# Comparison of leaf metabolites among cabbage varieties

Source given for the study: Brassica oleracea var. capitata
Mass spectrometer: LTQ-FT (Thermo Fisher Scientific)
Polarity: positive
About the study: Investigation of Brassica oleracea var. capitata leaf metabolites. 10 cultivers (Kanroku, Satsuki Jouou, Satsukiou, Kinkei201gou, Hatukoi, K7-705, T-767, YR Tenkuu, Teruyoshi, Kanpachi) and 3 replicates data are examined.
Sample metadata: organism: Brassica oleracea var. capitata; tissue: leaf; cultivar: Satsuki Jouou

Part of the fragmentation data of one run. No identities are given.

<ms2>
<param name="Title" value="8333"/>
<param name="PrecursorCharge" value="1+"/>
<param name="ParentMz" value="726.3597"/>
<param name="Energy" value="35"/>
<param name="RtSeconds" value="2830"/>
<MZ>587.208 596.656 608.799 613.480 614.531 627.155 628.455 631.497 707.586 708.281</MZ>
<intensity>159 97 83 999 225 384 108 126 171 308</intensity>
</ms2>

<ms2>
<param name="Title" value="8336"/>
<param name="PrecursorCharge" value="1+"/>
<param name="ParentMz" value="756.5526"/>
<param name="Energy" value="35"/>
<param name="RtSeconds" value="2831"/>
<MZ>478.412 496.483 500.336 612.242 615.466 644.542 658.611 710.555 725.476 738.504</MZ>
<intensity>623 501 999 299 201 726 819 285 315 761</intensity>
</ms2>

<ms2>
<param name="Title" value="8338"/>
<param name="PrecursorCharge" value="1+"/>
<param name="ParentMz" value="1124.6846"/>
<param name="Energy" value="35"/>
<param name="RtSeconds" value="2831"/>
<MZ>994.577 995.662 1038.624 1065.634 1066.577 1096.649 1105.654 1106.693</MZ>
<intensity>47 72 47 632 999 38 128 268</intensity>
</ms2>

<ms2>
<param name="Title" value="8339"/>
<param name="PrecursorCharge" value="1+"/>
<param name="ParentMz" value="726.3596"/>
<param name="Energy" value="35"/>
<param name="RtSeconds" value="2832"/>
<MZ>326.100 522.354 596.454 613.409 614.583 627.549 628.418 631.653 689.910 707.921</MZ>
<intensity>251 174 292 964 315 999 160 161 153 264</intensity>
</ms2>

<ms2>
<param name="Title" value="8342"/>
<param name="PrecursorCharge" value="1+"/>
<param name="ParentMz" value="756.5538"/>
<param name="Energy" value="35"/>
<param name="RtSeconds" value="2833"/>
<MZ>341.223 381.306 475.404 478.083 496.383 500.378 644.419 658.355 679.596 738.296</MZ>
<intensity>549 246 273 860 519 999 475 395 984 551</intensity>
</ms2>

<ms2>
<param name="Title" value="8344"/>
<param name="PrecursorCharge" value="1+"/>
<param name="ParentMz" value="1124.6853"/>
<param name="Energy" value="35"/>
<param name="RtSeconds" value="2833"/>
<MZ>994.597 995.597 1037.676 1038.695 1065.657 1066.599 1095.588 1096.682 1105.630 1106.607</MZ>
<intensity>73 72 34 37 969 999 35 39 230 256</intensity>
</ms2>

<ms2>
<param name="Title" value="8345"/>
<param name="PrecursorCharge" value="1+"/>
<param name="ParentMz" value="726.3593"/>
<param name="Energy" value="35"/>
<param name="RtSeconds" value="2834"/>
<MZ>596.155 601.732 609.511 613.542 627.480 628.517 641.548 693.757 707.301 708.342</MZ>
<intensity>134 76 139 999 413 162 181 73 352 189</intensity>
</ms2>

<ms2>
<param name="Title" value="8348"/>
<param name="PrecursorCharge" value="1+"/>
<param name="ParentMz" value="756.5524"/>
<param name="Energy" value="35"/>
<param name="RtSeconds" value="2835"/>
<MZ>478.288 496.508 500.301 518.169 609.423 612.932 615.268 644.307 735.107 738.159</MZ>
<intensity>373 340 527 227 131 207 231 999 174 232</intensity>
</ms2>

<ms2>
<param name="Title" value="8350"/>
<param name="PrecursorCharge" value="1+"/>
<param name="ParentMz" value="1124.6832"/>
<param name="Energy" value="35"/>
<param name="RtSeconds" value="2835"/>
<MZ>994.643 995.588 1038.693 1065.605 1066.608 1096.630 1105.629 1106.607</MZ>
<intensity>71 71 42 848 999 36 178 246</intensity>
</ms2>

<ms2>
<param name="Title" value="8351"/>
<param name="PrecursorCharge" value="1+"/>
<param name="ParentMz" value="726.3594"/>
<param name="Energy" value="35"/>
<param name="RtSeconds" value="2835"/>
<MZ>587.432 596.404 597.504 600.387 613.520 627.287 628.637 641.475 707.587 708.577</MZ>
<intensity>194 190 300 112 999 699 342 215 273 236</intensity>
</ms2>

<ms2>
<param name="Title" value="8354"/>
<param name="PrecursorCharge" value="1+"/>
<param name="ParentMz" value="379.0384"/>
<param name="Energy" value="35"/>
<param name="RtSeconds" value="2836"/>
<MZ>309.931 310.912</MZ>
<intensity>321 999</intensity>
</ms2>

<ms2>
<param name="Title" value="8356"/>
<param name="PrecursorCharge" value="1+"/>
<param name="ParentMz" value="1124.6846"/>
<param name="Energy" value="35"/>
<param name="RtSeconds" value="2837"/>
<MZ>994.588 995.723 1037.619 1038.636 1065.680 1066.623 1105.630 1106.638</MZ>
<intensity>56 107 31 37 790 999 149 265</intensity>
</ms2>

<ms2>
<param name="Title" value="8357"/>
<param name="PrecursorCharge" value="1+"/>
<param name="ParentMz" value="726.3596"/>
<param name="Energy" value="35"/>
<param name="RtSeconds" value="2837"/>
<MZ>369.331 609.439 611.863 613.563 627.531 628.691 641.183 681.621 707.760 708.647</MZ>
<intensity>102 145 172 999 527 181 141 112 415 155</intensity>
</ms2>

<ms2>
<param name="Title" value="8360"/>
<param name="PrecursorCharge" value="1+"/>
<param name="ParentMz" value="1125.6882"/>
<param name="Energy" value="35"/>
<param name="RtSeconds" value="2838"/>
<MZ>995.584 996.577 1039.605 1066.047 1066.816 1067.686 1097.688 1106.658 1107.685</MZ>
<intensity>46 71 36 130 692 999 32 127 317</intensity>
</ms2>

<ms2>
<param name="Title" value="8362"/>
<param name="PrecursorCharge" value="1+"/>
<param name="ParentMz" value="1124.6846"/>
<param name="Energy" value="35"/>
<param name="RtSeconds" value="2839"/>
<MZ>994.566 995.675 1038.722 1065.797 1066.714 1096.754 1105.664 1106.648</MZ>
<intensity>34 75 39 675 999 47 121 287</intensity>
</ms2>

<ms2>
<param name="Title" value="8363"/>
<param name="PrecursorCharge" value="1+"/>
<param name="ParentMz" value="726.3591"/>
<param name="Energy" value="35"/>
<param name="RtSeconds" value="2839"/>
<MZ>333.101 596.306 609.336 613.241 614.597 627.448 628.417 641.292 707.925 708.841</MZ>
<intensity>109 548 175 999 133 442 268 219 701 195</intensity>
</ms2>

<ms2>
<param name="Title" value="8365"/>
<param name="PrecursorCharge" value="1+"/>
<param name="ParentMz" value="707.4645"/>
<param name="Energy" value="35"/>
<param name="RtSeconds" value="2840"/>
<MZ>521.305 577.527 595.460 609.430 613.610 675.378 689.684</MZ>
<intensity>31 36 999 61 64 39 39</intensity>
</ms2>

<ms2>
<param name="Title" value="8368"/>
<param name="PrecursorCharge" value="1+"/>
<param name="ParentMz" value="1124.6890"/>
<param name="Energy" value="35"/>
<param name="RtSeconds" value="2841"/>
<MZ>994.616 995.678 1038.647 1065.692 1066.633 1095.607 1096.671 1105.702 1106.649</MZ>
<intensity>69 76 43 968 999 31 38 208 263</intensity>
</ms2>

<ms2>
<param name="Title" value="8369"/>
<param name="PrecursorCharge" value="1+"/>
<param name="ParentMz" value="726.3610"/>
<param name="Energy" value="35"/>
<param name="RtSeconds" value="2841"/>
<MZ>451.286 463.364 585.264 613.392 614.305 627.545 628.488 641.380 707.351 708.293</MZ>
<intensity>231 256 208 999 359 848 235 215 325 289</intensity>
</ms2>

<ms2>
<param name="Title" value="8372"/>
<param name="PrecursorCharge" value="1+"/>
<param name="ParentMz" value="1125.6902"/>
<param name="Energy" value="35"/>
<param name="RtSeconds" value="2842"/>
<MZ>995.597 996.664 1038.745 1066.048 1066.707 1067.615 1096.596 1097.632 1106.685 1107.620</MZ>
<intensity>65 58 37 188 999 941 38 39 259 239</intensity>
</ms2>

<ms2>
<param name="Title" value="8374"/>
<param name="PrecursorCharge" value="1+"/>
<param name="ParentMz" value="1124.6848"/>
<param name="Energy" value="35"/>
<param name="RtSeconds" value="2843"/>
<MZ>994.620 995.605 1038.657 1065.695 1066.658 1096.558 1105.720 1106.659</MZ>
<intensity>41 60 39 489 999 38 120 238</intensity>
</ms2>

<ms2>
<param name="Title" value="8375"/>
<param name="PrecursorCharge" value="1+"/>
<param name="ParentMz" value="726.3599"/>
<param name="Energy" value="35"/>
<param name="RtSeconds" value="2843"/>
<MZ>243.146 469.240 596.445 613.529 614.413 627.424 628.502 631.450 641.750 707.977</MZ>
<intensity>84 84 399 999 147 855 149 90 109 694</intensity>
</ms2>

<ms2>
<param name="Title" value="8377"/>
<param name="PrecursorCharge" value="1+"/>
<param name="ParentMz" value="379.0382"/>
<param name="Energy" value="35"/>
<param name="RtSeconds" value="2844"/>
<MZ>309.969 310.932</MZ>
<intensity>330 999</intensity>
</ms2>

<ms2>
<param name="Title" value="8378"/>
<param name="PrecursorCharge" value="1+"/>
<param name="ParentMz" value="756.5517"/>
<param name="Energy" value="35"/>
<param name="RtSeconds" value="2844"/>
<MZ>478.322 492.205 496.303 500.344 614.571 615.421 641.668 644.199 721.228 724.290</MZ>
<intensity>436 177 677 999 185 847 146 235 195 147</intensity>
</ms2>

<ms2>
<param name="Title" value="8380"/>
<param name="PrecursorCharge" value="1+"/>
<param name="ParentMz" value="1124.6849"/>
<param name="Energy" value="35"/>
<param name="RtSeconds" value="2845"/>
<MZ>863.546 994.561 995.597 1038.682 1065.690 1066.648 1095.663 1096.741 1105.658 1106.651</MZ>
<intensity>31 72 76 38 999 945 45 38 228 228</intensity>
</ms2>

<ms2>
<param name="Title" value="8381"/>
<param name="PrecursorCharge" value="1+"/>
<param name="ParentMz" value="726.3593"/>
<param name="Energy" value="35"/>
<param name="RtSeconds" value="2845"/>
<MZ>596.330 597.414 601.153 609.210 613.434 614.497 627.541 628.537 707.275 708.383</MZ>
<intensity>388 126 145 176 999 170 546 184 598 219</intensity>
</ms2>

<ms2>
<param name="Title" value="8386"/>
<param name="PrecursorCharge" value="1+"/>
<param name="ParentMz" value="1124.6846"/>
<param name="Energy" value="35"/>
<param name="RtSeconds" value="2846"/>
<MZ>994.552 995.701 1065.642 1066.642 1096.629 1105.666 1106.633</MZ>
<intensity>40 61 475 999 33 105 250</intensity>
</ms2>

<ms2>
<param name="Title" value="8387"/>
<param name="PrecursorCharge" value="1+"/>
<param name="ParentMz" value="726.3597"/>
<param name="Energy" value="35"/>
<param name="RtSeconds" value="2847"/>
<MZ>260.256 333.356 371.327 596.287 613.391 614.516 627.512 628.416 641.523 707.594</MZ>
<intensity>155 336 230 255 517 424 460 531 172 999</intensity>
</ms2>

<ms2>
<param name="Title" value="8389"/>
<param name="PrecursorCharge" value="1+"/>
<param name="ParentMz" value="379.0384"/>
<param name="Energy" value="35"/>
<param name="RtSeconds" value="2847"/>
<MZ>310.000 310.970</MZ>
<intensity>320 999</intensity>
</ms2>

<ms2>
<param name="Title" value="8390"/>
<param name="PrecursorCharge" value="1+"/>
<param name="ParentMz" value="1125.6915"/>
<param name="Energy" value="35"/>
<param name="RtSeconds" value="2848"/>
<MZ>995.668 996.708 1039.652 1066.554 1067.608 1097.726 1106.681 1107.676</MZ>
<intensity>53 60 34 933 999 43 221 255</intensity>
</ms2>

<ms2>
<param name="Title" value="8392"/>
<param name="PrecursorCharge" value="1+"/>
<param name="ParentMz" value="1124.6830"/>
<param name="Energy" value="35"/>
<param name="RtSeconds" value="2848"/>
<MZ>994.701 995.644 1038.656 1065.623 1066.635 1096.786 1105.805 1106.673</MZ>
<intensity>49 60 39 597 999 41 179 224</intensity>
</ms2>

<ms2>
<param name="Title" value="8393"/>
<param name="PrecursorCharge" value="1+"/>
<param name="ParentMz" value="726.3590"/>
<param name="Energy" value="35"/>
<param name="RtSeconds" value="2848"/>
<MZ>528.398 596.500 613.559 614.587 627.568 628.454 641.221 655.516 707.305 708.309</MZ>
<intensity>107 260 932 279 999 384 128 154 196 224</intensity>
</ms2>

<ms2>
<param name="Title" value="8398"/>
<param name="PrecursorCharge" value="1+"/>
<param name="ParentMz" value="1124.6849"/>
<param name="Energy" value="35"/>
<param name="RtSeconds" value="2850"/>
<MZ>994.592 995.630 1038.635 1065.611 1066.618 1096.721 1105.673 1106.677</MZ>
<intensity>64 71 40 758 999 36 164 218</intensity>
</ms2>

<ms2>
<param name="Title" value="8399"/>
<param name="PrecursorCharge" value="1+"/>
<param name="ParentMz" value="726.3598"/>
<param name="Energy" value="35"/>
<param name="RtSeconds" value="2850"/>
<MZ>317.147 581.193 596.489 612.224 613.492 614.463 627.483 631.893 707.185 708.222</MZ>
<intensity>95 94 122 155 999 106 474 240 298 158</intensity>
</ms2>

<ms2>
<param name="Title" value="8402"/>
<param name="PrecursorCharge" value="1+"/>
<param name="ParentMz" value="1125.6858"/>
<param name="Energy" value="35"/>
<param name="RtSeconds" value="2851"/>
<MZ>995.495 996.676 1039.645 1066.007 1066.663 1067.609 1097.655 1106.611 1107.658</MZ>
<intensity>65 65 41 129 701 999 42 157 256</intensity>
</ms2>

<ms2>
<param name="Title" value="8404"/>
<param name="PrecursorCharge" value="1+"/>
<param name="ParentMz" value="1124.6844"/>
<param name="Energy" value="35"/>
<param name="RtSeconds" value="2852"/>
<MZ>994.522 995.567 1038.576 1065.606 1066.608 1096.603 1105.704 1106.702</MZ>
<intensity>42 80 38 533 999 38 124 248</intensity>
</ms2>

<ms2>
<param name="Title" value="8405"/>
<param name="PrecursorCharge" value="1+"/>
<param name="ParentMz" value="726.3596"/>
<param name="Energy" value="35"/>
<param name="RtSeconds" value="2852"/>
<MZ>428.494 596.440 606.284 612.404 613.486 614.568 627.471 628.433 707.699 708.551</MZ>
<intensity>201 159 137 191 641 249 999 377 147 411</intensity>
</ms2>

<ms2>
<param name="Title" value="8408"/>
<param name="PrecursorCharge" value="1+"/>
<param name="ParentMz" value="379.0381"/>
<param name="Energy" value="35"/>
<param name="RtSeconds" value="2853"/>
<MZ>309.997 311.028</MZ>
<intensity>323 999</intensity>
</ms2>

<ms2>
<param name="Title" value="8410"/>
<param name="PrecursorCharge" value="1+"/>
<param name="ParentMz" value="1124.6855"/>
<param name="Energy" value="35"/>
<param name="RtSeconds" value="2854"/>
<MZ>994.558 995.655 1038.645 1065.669 1066.607 1095.765 1096.702 1105.654 1106.607</MZ>
<intensity>49 75 40 667 999 35 35 139 239</intensity>
</ms2>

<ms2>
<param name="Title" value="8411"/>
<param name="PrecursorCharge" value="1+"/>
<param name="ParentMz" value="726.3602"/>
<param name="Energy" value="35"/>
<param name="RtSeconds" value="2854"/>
<MZ>479.325 596.365 597.315 601.273 613.354 614.492 627.566 645.600 689.466 708.212</MZ>
<intensity>115 229 143 252 999 432 829 173 126 338</intensity>
</ms2>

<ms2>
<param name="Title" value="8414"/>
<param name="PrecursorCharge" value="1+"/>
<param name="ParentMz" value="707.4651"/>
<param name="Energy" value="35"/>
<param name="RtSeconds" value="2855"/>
<MZ>521.466 595.472 609.468 613.418 689.283</MZ>
<intensity>50 999 42 119 43</intensity>
</ms2>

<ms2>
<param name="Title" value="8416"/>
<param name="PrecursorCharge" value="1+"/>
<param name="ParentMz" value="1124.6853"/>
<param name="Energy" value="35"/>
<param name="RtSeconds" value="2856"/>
<MZ>994.822 995.688 1038.710 1065.673 1066.640 1096.698 1105.854 1106.685</MZ>
<intensity>32 62 40 368 999 32 113 219</intensity>
</ms2>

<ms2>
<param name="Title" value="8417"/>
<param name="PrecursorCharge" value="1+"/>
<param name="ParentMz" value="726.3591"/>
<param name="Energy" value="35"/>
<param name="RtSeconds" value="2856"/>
<MZ>243.230 287.263 371.294 471.511 481.287 585.621 613.279 627.520 628.408 641.352</MZ>
<intensity>253 219 263 416 212 222 999 799 280 292</intensity>
</ms2>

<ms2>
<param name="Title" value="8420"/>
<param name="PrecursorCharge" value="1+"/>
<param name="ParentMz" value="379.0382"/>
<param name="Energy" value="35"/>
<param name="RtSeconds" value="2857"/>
<MZ>309.975 310.967</MZ>
<intensity>321 999</intensity>
</ms2>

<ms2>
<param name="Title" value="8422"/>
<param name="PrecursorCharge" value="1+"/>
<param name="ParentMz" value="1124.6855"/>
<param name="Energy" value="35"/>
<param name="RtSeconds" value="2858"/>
<MZ>994.510 995.593 1038.665 1065.754 1066.638 1096.754 1105.805 1106.757</MZ>
<intensity>31 81 35 419 999 35 80 252</intensity>
</ms2>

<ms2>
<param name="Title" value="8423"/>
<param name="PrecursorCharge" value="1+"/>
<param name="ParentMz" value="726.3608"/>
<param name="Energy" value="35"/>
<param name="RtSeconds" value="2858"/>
<MZ>585.214 596.269 609.496 613.635 614.488 627.426 628.530 635.380 655.394 707.369</MZ>
<intensity>337 445 341 999 583 980 280 301 406 308</intensity>
</ms2>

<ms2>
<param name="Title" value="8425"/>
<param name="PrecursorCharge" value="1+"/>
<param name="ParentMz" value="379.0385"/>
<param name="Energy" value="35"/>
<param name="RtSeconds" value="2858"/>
<MZ>309.974 310.979</MZ>
<intensity>325 999</intensity>
</ms2>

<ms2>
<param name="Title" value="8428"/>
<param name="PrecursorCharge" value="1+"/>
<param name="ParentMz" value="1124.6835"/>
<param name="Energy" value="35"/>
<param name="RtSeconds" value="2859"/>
<MZ>994.536 995.675 1038.652 1065.627 1066.616 1096.677 1105.780 1106.698</MZ>
<intensity>33 78 33 449 999 30 128 240</intensity>
</ms2>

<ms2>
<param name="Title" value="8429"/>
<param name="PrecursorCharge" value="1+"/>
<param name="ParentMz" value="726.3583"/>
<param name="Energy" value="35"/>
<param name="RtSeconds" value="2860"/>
<MZ>273.169 375.107 596.580 597.484 612.938 613.585 614.467 627.363 707.368 708.192</MZ>
<intensity>266 328 339 169 273 621 298 999 548 369</intensity>
</ms2>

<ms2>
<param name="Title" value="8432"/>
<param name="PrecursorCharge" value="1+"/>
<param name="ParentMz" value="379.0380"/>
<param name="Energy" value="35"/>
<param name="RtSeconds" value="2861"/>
<MZ>310.001 310.970</MZ>
<intensity>346 999</intensity>
</ms2>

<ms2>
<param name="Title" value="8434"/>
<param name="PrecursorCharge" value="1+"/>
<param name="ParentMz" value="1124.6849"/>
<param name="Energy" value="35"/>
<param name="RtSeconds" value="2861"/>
<MZ>994.543 995.578 1038.617 1065.624 1066.645 1095.629 1096.589 1105.682 1106.669</MZ>
<intensity>70 59 37 900 999 36 36 218 281</intensity>
</ms2>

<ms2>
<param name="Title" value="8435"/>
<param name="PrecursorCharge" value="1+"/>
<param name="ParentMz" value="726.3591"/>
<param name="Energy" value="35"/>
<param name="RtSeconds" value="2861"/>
<MZ>313.270 595.103 596.424 613.437 614.537 627.172 627.900 694.337 707.624 708.237</MZ>
<intensity>131 273 313 999 564 471 457 163 186 152</intensity>
</ms2>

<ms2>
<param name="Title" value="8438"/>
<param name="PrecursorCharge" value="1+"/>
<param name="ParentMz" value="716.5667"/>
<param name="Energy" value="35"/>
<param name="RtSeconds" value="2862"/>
<MZ>282.217 429.109 506.304 554.352 575.366 596.592 604.371 618.517 658.443 669.805</MZ>
<intensity>205 184 177 999 905 178 988 796 175 157</intensity>
</ms2>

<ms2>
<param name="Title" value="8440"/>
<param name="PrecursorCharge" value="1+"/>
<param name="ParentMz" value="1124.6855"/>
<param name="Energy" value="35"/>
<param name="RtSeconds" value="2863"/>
<MZ>994.624 995.734 1038.655 1065.653 1066.592 1096.729 1105.656 1106.673</MZ>
<intensity>36 71 36 616 999 32 141 267</intensity>
</ms2>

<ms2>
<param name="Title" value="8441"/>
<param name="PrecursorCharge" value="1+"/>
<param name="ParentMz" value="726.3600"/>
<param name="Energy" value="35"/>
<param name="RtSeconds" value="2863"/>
<MZ>256.223 411.825 450.018 539.711 596.259 613.423 627.446 628.189 707.708 708.435</MZ>
<intensity>92 119 145 95 167 999 522 225 208 222</intensity>
</ms2>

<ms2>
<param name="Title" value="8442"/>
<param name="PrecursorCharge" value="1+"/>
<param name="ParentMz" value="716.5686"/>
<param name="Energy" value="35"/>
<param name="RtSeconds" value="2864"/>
<MZ>445.652 503.017 554.393 573.568 575.493 596.620 604.625 618.477 670.356 699.808</MZ>
<intensity>187 197 999 115 973 117 104 368 122 169</intensity>
</ms2>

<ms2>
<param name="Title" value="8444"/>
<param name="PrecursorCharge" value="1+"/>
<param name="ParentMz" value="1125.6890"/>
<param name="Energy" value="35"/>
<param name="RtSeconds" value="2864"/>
<MZ>995.527 996.581 1039.665 1066.144 1066.859 1067.678 1097.648 1106.632 1107.625</MZ>
<intensity>57 65 36 160 700 999 44 140 287</intensity>
</ms2>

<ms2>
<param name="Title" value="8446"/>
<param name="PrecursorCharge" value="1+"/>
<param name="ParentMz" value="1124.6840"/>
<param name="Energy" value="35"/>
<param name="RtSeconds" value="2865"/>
<MZ>994.603 995.625 1038.762 1065.610 1066.611 1096.731 1105.638 1106.664</MZ>
<intensity>56 63 40 675 999 41 159 259</intensity>
</ms2>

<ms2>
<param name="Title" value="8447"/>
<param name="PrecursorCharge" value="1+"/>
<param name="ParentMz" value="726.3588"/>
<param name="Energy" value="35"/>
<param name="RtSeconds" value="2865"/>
<MZ>284.295 371.231 432.063 606.174 613.413 614.415 627.477 628.215 707.231 708.515</MZ>
<intensity>180 336 165 233 999 189 489 292 342 338</intensity>
</ms2>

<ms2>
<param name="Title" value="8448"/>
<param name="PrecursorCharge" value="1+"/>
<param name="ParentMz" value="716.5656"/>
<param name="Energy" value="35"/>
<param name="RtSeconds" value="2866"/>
<MZ>282.322 380.391 429.163 437.400 509.597 554.168 575.637 604.596 618.509 698.650</MZ>
<intensity>276 207 469 201 310 740 999 646 608 337</intensity>
</ms2>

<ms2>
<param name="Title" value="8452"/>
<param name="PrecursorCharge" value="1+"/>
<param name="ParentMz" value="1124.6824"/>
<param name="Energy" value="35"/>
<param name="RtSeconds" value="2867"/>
<MZ>994.611 995.669 1038.677 1065.690 1066.643 1096.782 1105.653 1106.660</MZ>
<intensity>58 70 32 814 999 30 162 249</intensity>
</ms2>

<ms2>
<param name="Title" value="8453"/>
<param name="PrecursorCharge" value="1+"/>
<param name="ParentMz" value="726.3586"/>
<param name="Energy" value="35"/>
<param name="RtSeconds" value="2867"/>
<MZ>410.360 613.280 614.408 627.478 628.594 641.635 647.508 689.304 707.367 710.091</MZ>
<intensity>244 439 246 999 221 208 163 190 235 187</intensity>
</ms2>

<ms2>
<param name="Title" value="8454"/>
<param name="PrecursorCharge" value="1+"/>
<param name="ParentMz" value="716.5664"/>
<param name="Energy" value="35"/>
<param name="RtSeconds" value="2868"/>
<MZ>434.163 536.194 554.436 573.495 575.443 586.524 604.461 617.844 618.602 684.288</MZ>
<intensity>118 184 999 249 957 132 703 133 264 190</intensity>
</ms2>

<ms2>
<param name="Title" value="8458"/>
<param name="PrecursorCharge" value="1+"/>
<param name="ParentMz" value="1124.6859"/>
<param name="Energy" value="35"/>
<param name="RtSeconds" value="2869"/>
<MZ>994.604 995.650 1037.704 1038.668 1065.717 1066.602 1095.638 1096.636 1105.608 1106.594</MZ>
<intensity>77 58 30 38 999 837 41 31 219 234</intensity>
</ms2>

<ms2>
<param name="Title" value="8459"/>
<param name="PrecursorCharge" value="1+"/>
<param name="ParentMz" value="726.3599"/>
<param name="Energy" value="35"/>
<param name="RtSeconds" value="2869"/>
<MZ>273.306 333.303 403.451 514.135 609.281 613.511 614.503 627.307 628.407 632.656</MZ>
<intensity>131 146 99 114 168 999 309 317 118 98</intensity>
</ms2>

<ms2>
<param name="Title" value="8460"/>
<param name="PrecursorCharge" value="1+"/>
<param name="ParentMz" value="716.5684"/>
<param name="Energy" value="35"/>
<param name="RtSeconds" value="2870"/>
<MZ>502.836 503.525 504.151 554.393 575.443 604.096 614.297 618.236 697.771 698.407</MZ>
<intensity>150 211 196 999 575 233 107 216 157 239</intensity>
</ms2>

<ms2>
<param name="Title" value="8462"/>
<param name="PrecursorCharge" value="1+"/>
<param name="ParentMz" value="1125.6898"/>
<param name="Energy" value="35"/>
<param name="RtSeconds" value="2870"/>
<MZ>995.612 996.702 1038.699 1039.679 1066.550 1067.606 1096.762 1106.606 1107.734</MZ>
<intensity>71 67 34 42 999 994 42 208 250</intensity>
</ms2>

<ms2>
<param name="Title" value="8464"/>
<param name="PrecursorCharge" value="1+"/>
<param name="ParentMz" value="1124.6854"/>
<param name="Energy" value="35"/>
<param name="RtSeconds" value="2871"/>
<MZ>994.606 995.612 1038.572 1065.626 1066.593 1096.690 1105.623 1106.658</MZ>
<intensity>42 72 40 483 999 37 88 249</intensity>
</ms2>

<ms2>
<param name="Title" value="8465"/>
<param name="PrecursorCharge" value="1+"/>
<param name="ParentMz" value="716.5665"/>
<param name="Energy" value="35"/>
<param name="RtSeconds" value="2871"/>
<MZ>210.248 429.167 503.425 536.552 554.399 575.550 596.385 604.499 618.419 698.370</MZ>
<intensity>36 38 46 42 999 187 41 92 34 44</intensity>
</ms2>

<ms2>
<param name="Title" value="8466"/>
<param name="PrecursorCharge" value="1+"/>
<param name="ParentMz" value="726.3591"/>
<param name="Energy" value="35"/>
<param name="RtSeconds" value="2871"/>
<MZ>315.197 596.635 612.704 613.412 614.541 625.388 627.459 628.486 708.345 710.481</MZ>
<intensity>286 184 559 645 270 183 999 604 278 239</intensity>
</ms2>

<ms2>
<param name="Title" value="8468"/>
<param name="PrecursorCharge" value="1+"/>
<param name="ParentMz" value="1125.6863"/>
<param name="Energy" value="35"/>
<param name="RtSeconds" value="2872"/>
<MZ>995.666 996.682 1039.645 1065.962 1066.627 1067.629 1097.627 1106.661 1107.647</MZ>
<intensity>44 67 52 78 492 999 40 106 254</intensity>
</ms2>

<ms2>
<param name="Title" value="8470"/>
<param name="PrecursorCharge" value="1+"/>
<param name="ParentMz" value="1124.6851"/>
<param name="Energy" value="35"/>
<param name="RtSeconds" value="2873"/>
<MZ>994.545 995.597 1038.601 1065.698 1066.643 1105.669 1106.652</MZ>
<intensity>53 70 31 728 999 150 242</intensity>
</ms2>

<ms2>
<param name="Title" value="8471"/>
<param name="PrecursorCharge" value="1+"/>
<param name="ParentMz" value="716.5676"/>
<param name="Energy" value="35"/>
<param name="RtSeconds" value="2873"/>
<MZ>460.464 465.188 465.977 488.181 491.823 553.975 575.503 598.805 618.320 698.228</MZ>
<intensity>199 226 474 139 721 999 786 239 962 618</intensity>
</ms2>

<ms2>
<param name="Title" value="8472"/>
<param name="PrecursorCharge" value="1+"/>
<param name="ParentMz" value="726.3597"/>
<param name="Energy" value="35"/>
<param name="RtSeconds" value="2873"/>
<MZ>372.355 568.821 585.445 595.602 609.197 613.438 614.566 627.709 641.466 708.509</MZ>
<intensity>354 579 676 756 357 661 538 999 319 510</intensity>
</ms2>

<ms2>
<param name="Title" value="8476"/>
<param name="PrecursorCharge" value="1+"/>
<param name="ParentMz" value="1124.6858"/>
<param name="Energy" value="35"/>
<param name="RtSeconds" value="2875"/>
<MZ>995.569 1038.638 1065.640 1066.648 1096.634 1105.793 1106.624</MZ>
<intensity>62 37 334 999 36 108 233</intensity>
</ms2>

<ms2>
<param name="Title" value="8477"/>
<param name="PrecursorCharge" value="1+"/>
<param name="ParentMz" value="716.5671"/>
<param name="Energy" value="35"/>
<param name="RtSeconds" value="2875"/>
<MZ>461.261 492.358 536.472 554.394 575.508 618.477 659.738 672.562 674.265 697.703</MZ>
<intensity>739 545 460 994 999 313 271 282 319 483</intensity>
</ms2>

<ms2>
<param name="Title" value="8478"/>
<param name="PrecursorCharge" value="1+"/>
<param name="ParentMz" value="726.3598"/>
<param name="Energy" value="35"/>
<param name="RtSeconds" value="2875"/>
<MZ>342.210 389.374 596.513 597.437 609.086 613.501 614.625 627.242 707.334 708.358</MZ>
<intensity>88 111 710 194 102 999 184 390 251 146</intensity>
</ms2>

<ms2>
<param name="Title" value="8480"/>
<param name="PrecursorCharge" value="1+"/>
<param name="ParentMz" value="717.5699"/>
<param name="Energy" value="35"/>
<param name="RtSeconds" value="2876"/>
<MZ>243.218 325.352 370.831 430.277 555.255 576.556 597.055 605.519 619.461 691.739</MZ>
<intensity>190 172 227 160 999 747 248 557 888 162</intensity>
</ms2>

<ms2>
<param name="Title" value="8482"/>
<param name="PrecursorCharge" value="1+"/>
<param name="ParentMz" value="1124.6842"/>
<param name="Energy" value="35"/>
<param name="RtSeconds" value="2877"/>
<MZ>994.567 995.604 1038.538 1065.585 1066.615 1105.664 1106.616</MZ>
<intensity>39 65 36 429 999 113 232</intensity>
</ms2>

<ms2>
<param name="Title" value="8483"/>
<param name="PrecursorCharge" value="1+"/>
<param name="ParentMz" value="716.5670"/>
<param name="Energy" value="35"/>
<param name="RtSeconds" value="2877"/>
<MZ>388.377 438.417 465.204 467.459 491.371 492.296 536.388 554.466 575.363 604.446</MZ>
<intensity>63 64 88 74 110 231 68 999 414 177</intensity>
</ms2>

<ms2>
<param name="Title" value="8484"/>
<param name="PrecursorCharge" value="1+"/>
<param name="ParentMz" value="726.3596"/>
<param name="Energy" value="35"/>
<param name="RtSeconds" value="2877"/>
<MZ>227.183 596.599 612.414 613.358 614.420 627.188 628.425 690.549 707.367 714.652</MZ>
<intensity>172 135 175 999 572 181 171 148 453 214</intensity>
</ms2>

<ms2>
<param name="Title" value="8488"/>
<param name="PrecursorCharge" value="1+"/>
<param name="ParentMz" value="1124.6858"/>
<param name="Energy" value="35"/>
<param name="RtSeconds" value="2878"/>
<MZ>994.564 995.578 1037.604 1038.628 1065.691 1066.638 1095.619 1096.634 1105.617 1106.617</MZ>
<intensity>58 68 30 44 771 999 30 37 158 249</intensity>
</ms2>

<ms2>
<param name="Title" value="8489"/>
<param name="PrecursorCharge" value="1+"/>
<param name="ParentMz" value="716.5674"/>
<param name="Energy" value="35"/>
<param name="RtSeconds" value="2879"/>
<MZ>465.185 466.354 491.233 492.201 518.674 536.641 554.398 575.486 604.200 618.618</MZ>
<intensity>289 784 710 999 161 259 616 486 656 380</intensity>
</ms2>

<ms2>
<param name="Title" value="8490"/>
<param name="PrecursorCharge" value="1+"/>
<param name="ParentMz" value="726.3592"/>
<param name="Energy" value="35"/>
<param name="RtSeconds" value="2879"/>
<MZ>391.320 601.450 613.152 614.181 627.018 627.623 641.215 645.448 694.415 707.283</MZ>
<intensity>386 370 592 973 999 393 360 452 375 827</intensity>
</ms2>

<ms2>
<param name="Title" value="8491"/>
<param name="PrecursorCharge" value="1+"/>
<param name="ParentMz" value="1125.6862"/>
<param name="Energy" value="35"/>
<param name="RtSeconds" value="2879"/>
<MZ>995.635 996.752 1038.721 1066.069 1066.699 1067.636 1096.636 1097.693 1106.688 1107.671</MZ>
<intensity>96 79 49 248 994 999 40 35 275 270</intensity>
</ms2>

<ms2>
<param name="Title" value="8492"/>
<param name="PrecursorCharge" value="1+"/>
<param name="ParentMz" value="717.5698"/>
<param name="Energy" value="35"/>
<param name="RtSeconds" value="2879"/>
<MZ>341.046 430.200 493.413 537.547 554.739 555.469 576.180 605.464 619.548 699.011</MZ>
<intensity>202 150 317 153 156 565 265 424 999 273</intensity>
</ms2>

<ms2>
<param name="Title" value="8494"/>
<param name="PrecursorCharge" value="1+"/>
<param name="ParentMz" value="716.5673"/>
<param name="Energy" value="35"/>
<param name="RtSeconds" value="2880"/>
<MZ>465.344 466.299 491.430 492.319 493.334 554.477 575.548 604.427 618.535 698.425</MZ>
<intensity>129 297 428 999 115 461 428 139 340 110</intensity>
</ms2>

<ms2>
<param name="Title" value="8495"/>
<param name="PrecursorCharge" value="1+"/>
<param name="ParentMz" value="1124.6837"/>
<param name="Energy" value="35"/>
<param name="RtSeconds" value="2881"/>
<MZ>994.567 995.597 1037.631 1038.594 1065.656 1066.626 1095.641 1096.628 1105.651 1106.624</MZ>
<intensity>83 61 39 41 999 917 34 35 204 273</intensity>
</ms2>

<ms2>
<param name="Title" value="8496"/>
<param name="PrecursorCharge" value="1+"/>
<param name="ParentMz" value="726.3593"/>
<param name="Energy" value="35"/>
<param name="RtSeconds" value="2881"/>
<MZ>385.450 411.668 503.612 612.954 613.747 627.476 631.510 640.283 707.550 708.549</MZ>
<intensity>257 429 267 571 999 322 546 295 428 287</intensity>
</ms2>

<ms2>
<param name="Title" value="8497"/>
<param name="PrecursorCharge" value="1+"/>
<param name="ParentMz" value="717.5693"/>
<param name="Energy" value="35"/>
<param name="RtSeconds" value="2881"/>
<MZ>466.217 467.274 492.278 493.346 537.729 554.682 555.430 605.300 619.342 699.443</MZ>
<intensity>373 728 752 387 482 487 713 536 999 365</intensity>
</ms2>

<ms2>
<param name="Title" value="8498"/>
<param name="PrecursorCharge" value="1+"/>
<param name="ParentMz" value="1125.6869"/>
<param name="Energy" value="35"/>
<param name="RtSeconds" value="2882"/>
<MZ>995.645 996.609 1038.685 1066.601 1067.625 1096.638 1106.559 1107.677</MZ>
<intensity>62 56 31 999 763 35 213 207</intensity>
</ms2>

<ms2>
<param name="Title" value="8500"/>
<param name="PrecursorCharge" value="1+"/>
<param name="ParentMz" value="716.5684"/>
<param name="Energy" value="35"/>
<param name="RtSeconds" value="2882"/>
<MZ>491.378 492.363 536.585 554.433 575.591 698.522</MZ>
<intensity>45 156 74 999 75 38</intensity>
</ms2>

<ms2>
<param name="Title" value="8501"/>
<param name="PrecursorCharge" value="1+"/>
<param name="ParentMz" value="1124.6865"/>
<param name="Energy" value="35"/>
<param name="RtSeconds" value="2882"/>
<MZ>994.550 995.553 1037.714 1038.718 1065.706 1066.625 1095.758 1096.689 1105.614 1106.648</MZ>
<intensity>74 58 33 36 989 999 47 33 239 257</intensity>
</ms2>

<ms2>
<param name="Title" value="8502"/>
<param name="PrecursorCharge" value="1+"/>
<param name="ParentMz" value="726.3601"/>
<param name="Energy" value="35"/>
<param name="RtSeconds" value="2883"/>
<MZ>333.272 482.198 507.516 516.971 612.465 613.617 614.546 637.249 653.498 708.095</MZ>
<intensity>546 342 322 316 472 999 565 462 422 996</intensity>
</ms2>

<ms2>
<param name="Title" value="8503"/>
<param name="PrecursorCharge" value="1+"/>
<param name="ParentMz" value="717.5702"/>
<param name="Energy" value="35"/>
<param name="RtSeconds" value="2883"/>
<MZ>446.095 491.433 493.210 554.763 555.396 575.983 603.396 605.532 619.519 690.201</MZ>
<intensity>282 351 440 629 655 188 194 427 999 253</intensity>
</ms2>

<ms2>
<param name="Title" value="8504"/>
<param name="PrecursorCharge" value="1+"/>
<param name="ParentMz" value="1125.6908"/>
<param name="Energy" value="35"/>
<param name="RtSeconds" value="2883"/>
<MZ>995.625 996.622 1038.596 1065.970 1066.683 1067.647 1096.534 1097.818 1106.631 1107.672</MZ>
<intensity>67 67 36 152 999 967 38 38 253 278</intensity>
</ms2>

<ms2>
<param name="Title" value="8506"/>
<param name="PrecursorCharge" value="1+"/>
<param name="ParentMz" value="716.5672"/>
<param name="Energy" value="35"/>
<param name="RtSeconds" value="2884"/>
<MZ>444.538 465.240 466.380 491.274 492.270 536.462 554.435 575.386 589.340 618.480</MZ>
<intensity>99 142 299 999 814 127 401 120 62 143</intensity>
</ms2>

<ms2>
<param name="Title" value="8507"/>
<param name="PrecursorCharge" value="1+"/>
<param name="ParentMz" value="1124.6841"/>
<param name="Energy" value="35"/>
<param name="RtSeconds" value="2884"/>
<MZ>994.629 995.589 1038.702 1065.655 1066.642 1096.700 1105.664 1106.608</MZ>
<intensity>65 72 44 889 999 48 196 247</intensity>
</ms2>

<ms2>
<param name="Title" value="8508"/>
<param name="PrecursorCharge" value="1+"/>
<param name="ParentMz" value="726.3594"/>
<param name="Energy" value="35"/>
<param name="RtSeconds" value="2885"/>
<MZ>315.377 372.121 472.279 515.409 612.580 613.404 627.355 631.643 689.416 708.506</MZ>
<intensity>137 95 92 250 187 999 449 87 82 170</intensity>
</ms2>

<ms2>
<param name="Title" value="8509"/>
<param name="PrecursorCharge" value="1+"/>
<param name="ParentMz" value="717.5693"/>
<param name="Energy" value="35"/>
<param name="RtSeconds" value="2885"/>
<MZ>307.268 446.218 466.305 493.391 555.466 576.586 605.514 619.507 699.054 699.936</MZ>
<intensity>446 448 409 961 999 655 615 615 518 480</intensity>
</ms2>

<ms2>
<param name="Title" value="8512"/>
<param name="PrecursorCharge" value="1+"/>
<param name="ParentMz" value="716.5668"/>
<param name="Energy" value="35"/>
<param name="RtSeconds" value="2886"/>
<MZ>314.813 465.277 466.329 473.952 491.380 492.389 536.406 554.533 575.273 604.561</MZ>
<intensity>79 98 399 86 839 999 177 624 280 185</intensity>
</ms2>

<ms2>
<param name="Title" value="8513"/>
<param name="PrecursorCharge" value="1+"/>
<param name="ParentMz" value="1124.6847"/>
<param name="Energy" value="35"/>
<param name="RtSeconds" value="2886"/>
<MZ>994.613 995.675 1038.564 1065.829 1066.692 1096.632 1105.759 1106.632</MZ>
<intensity>37 72 37 445 999 36 105 262</intensity>
</ms2>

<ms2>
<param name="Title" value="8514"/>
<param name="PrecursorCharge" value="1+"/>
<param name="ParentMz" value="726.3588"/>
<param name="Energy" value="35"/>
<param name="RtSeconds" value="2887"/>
<MZ>523.453 585.632 613.533 614.448 627.235 628.410 631.474 698.659 707.378 708.797</MZ>
<intensity>142 201 999 206 380 543 181 156 507 157</intensity>
</ms2>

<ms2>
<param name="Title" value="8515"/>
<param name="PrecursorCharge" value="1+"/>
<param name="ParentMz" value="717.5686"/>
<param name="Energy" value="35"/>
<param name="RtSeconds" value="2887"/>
<MZ>371.795 466.388 492.379 493.303 555.512 576.484 605.464 619.352 661.559 699.540</MZ>
<intensity>193 161 376 556 999 154 289 839 189 261</intensity>
</ms2>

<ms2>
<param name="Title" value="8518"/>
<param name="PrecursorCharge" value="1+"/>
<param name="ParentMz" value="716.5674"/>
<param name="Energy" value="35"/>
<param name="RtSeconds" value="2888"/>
<MZ>431.234 466.230 491.362 492.358 504.023 536.607 554.400 575.422 604.450 698.357</MZ>
<intensity>106 634 814 999 155 172 813 325 112 156</intensity>
</ms2>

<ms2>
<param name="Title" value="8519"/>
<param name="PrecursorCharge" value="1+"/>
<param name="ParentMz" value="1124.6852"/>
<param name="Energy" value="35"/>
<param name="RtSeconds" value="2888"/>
<MZ>994.571 995.620 1038.615 1065.619 1066.609 1095.586 1096.637 1105.634 1106.623</MZ>
<intensity>70 71 42 809 999 38 37 179 252</intensity>
</ms2>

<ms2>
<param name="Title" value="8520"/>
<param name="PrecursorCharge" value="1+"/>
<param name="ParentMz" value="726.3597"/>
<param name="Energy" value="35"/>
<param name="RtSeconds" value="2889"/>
<MZ>391.149 501.124 568.616 573.588 613.548 614.534 627.289 645.182 707.294 708.566</MZ>
<intensity>230 269 237 503 999 485 926 210 787 572</intensity>
</ms2>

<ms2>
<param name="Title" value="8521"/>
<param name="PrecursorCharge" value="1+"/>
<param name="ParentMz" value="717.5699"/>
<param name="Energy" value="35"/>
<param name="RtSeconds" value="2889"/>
<MZ>491.168 492.148 493.392 537.791 555.511 576.455 605.426 619.327 672.952 699.274</MZ>
<intensity>287 307 375 239 999 371 391 615 160 158</intensity>
</ms2>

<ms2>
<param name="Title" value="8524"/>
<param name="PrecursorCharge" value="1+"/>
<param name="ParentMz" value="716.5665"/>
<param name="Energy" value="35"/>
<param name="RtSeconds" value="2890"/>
<MZ>439.141 465.325 466.095 491.222 492.366 536.409 554.288 575.493 604.331 618.391</MZ>
<intensity>88 96 162 115 519 218 999 285 103 108</intensity>
</ms2>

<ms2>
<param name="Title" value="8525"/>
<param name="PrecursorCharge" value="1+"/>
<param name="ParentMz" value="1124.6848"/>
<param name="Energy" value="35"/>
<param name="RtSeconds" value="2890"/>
<MZ>994.597 995.566 1038.636 1065.653 1066.589 1096.707 1105.637 1106.601</MZ>
<intensity>65 66 38 722 999 36 186 233</intensity>
</ms2>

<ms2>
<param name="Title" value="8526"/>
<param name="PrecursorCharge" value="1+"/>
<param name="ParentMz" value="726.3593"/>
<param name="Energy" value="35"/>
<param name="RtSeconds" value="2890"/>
<MZ>353.326 535.129 613.365 614.525 627.486 634.552 654.384 695.414 707.207 708.079</MZ>
<intensity>144 147 999 277 957 133 191 198 341 365</intensity>
</ms2>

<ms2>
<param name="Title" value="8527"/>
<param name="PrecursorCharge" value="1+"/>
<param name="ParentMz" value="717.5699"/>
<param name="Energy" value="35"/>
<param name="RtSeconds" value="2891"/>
<MZ>267.325 341.296 372.084 429.191 429.976 491.381 492.269 537.376 555.513 619.475</MZ>
<intensity>289 280 251 247 227 447 187 303 999 699</intensity>
</ms2>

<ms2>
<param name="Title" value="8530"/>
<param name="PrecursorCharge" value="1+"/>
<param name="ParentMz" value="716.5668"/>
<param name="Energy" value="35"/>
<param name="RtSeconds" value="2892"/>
<MZ>492.201 536.393 553.848 554.555 575.479 604.422</MZ>
<intensity>50 140 77 999 65 43</intensity>
</ms2>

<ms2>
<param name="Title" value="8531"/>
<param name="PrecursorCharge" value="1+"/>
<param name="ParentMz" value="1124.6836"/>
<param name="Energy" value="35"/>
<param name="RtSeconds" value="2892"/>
<MZ>994.525 995.672 1038.745 1065.708 1066.632 1096.676 1105.684 1106.665</MZ>
<intensity>40 88 49 642 999 34 139 278</intensity>
</ms2>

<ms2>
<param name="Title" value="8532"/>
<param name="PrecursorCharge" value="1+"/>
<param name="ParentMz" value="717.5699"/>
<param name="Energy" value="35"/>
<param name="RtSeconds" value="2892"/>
<MZ>281.218 356.066 428.993 445.975 554.312 555.484 591.320 597.513 605.460 619.427</MZ>
<intensity>145 131 167 120 117 999 150 177 157 504</intensity>
</ms2>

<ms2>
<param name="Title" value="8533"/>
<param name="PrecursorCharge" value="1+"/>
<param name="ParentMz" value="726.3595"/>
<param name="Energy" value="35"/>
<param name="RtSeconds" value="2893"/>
<MZ>316.190 543.781 596.400 609.190 612.152 613.317 614.650 627.484 666.599 708.278</MZ>
<intensity>131 155 167 168 147 999 214 575 163 346</intensity>
</ms2>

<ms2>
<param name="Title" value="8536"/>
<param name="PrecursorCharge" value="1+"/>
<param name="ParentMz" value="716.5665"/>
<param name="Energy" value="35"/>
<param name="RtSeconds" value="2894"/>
<MZ>435.261 473.173 491.814 492.552 536.655 554.242 554.909 575.323 660.805 698.202</MZ>
<intensity>57 59 216 141 50 999 117 324 102 110</intensity>
</ms2>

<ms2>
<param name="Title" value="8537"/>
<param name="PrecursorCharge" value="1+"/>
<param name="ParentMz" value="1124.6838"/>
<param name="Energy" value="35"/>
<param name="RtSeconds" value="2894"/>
<MZ>994.575 995.649 1037.625 1038.591 1065.656 1066.605 1095.553 1096.650 1105.658 1106.624</MZ>
<intensity>79 63 35 42 999 984 35 35 231 239</intensity>
</ms2>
